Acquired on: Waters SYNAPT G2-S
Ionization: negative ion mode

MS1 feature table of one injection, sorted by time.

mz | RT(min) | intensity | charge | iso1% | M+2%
292.926 | 5.24 | 7.1e2 | - | - | -
450.882 | 5.26 | 1.4e3 | - | - | -
290.047 | 5.26 | 1.1e3 | - | - | -
528.856 | 5.28 | 4.7e2 | - | - | -
426.923 | 5.30 | 3.8e2 | - | - | -
530.277 | 5.31 | 3.8e2 | - | - | -
428.901 | 5.31 | 3.5e2 | - | - | -
410.131 | 5.38 | 8.4e2 | - | - | -
654.844 | 5.38 | 5.3e2 | - | - | -
379.922 | 5.38 | 3.1e2 | - | - | -
592.880 | 5.39 | 4.4e2 | - | - | -
512.853 | 5.39 | 3.6e2 | - | - | -
722.827 | 5.39 | 3.3e2 | - | - | -
508.876 | 5.39 | 2.9e2 | - | - | -
406.071 | 5.41 | 9.6e2 | - | - | -
474.058 | 5.41 | 7.8e2 | - | - | -
338.083 | 5.41 | 7.4e2 | - | - | -
158.119 | 5.41 | 7.1e2 | - | - | -
195.064 | 5.41 | 5.7e2 | - | - | -
542.046 | 5.41 | 4.6e2 | - | - | -
332.068 | 5.41 | 3.8e2 | - | - | -
610.031 | 5.41 | 3.0e2 | - | - | -
400.053 | 5.41 | 2.8e2 | - | - | -
286.062 | 5.43 | 5.3e2 | - | - | -
260.067 | 5.43 | 4.0e2 | - | - | -
263.089 | 5.43 | 3.1e2 | - | - | -
292.988 | 5.43 | 2.9e2 | - | - | -
359.123 | 5.44 | 8.2e2 | - | - | -
249.964 | 5.44 | 5.4e2 | - | - | -
381.105 | 5.44 | 4.8e2 | - | - | -
162.894 | 5.44 | 3.0e2 | - | - | -
434.914 | 5.44 | 2.9e2 | - | - | -
169.124 | 5.46 | 3.7e2 | - | - | -
615.347 | 5.48 | 1.2e3 | 1 | 39 | -
521.915 | 5.48 | 3.8e2 | - | - | -
430.838 | 5.48 | 3.5e2 | - | - | -
244.887 | 5.48 | 3.5e2 | - | - | -
439.048 | 5.50 | 9.0e2 | - | - | -
582.880 | 5.50 | 7.6e2 | - | - | -
175.960 | 5.50 | 4.5e2 | - | - | -
360.914 | 5.52 | 8.1e2 | - | - | -
173.082 | 5.52 | 5.2e2 | - | - | -
263.052 | 5.52 | 3.2e2 | - | - | -
253.051 | 5.54 | 1.2e3 | - | - | -
588.897 | 5.54 | 1.2e3 | - | - | -
514.892 | 5.54 | 1.0e3 | - | - | -
444.866 | 5.54 | 4.9e2 | - | - | -
335.022 | 5.54 | 3.6e2 | - | - | -
146.961 | 5.56 | 1.6e3 | - | - | -
255.233 | 5.56 | 6.3e2 | - | - | -
660.858 | 5.56 | 3.4e2 | - | - | -
240.871 | 5.56 | 3.0e2 | - | - | -
310.931 | 5.58 | 2.4e3 | - | - | -
354.990 | 5.58 | 5.5e2 | - | - | -
308.098 | 5.58 | 4.4e2 | - | - | -
618.827 | 5.58 | 3.2e2 | - | - | -
317.952 | 5.59 | 5.5e2 | - | - | -
306.919 | 5.59 | 4.7e2 | - | - | -
162.893 | 5.59 | 3.1e2 | - | - | -
205.045 | 5.61 | 6.2e2 | - | - | -
177.049 | 5.61 | 4.1e2 | - | - | -
352.919 | 5.61 | 3.0e2 | - | - | -
292.892 | 5.61 | 3.0e2 | - | - | -
279.233 | 5.63 | 5.1e2 | - | - | -
363.018 | 5.64 | 8.3e2 | - | - | -
321.044 | 5.64 | 5.3e2 | - | - | -
592.873 | 5.66 | 4.7e2 | - | - | -
88.041 | 5.68 | 5.8e2 | - | - | -
195.913 | 5.68 | 2.9e2 | - | - | -
528.263 | 5.71 | 1.0e3 | 1 | 44 | -
524.886 | 5.71 | 6.0e2 | - | - | -
440.054 | 5.71 | 4.8e2 | - | - | -
510.879 | 5.71 | 3.1e2 | - | - | -
508.040 | 5.71 | 3.0e2 | - | - | -
398.867 | 5.72 | 5.0e2 | - | - | -
222.961 | 5.72 | 3.6e2 | - | - | -
178.949 | 5.72 | 3.4e2 | - | - | -
508.875 | 5.72 | 2.9e2 | - | - | -
232.925 | 5.74 | 5.6e2 | - | - | -
656.885 | 5.74 | 4.9e2 | - | - | -
269.046 | 5.74 | 4.0e2 | - | - | -
314.907 | 5.74 | 4.0e2 | - | - | -
254.906 | 5.74 | 2.9e2 | - | - | -
150.916 | 5.76 | 6.1e2 | - | - | -
146.048 | 5.78 | 4.7e2 | - | - | -
592.875 | 5.78 | 4.1e2 | - | - | -
204.066 | 5.78 | 3.7e2 | - | - | -
272.883 | 5.78 | 3.1e2 | - | - | -
512.269 | 5.79 | 2.7e3 | 1 | 22 | -
147.056 | 5.79 | 3.6e2 | - | - | -
158.979 | 5.79 | 3.0e2 | - | - | -
722.830 | 5.79 | 2.9e2 | - | - | -
180.031 | 5.81 | 4.5e2 | - | - | -
162.968 | 5.81 | 3.6e2 | - | - | -
376.881 | 5.84 | 2.8e2 | - | - | -
262.928 | 5.86 | 3.7e2 | - | - | -
86.977 | 5.86 | 2.8e2 | - | - | -
162.026 | 5.89 | 8.4e2 | - | - | -
260.932 | 5.89 | 5.1e2 | - | - | -
525.268 | 5.89 | 4.4e2 | - | - | -
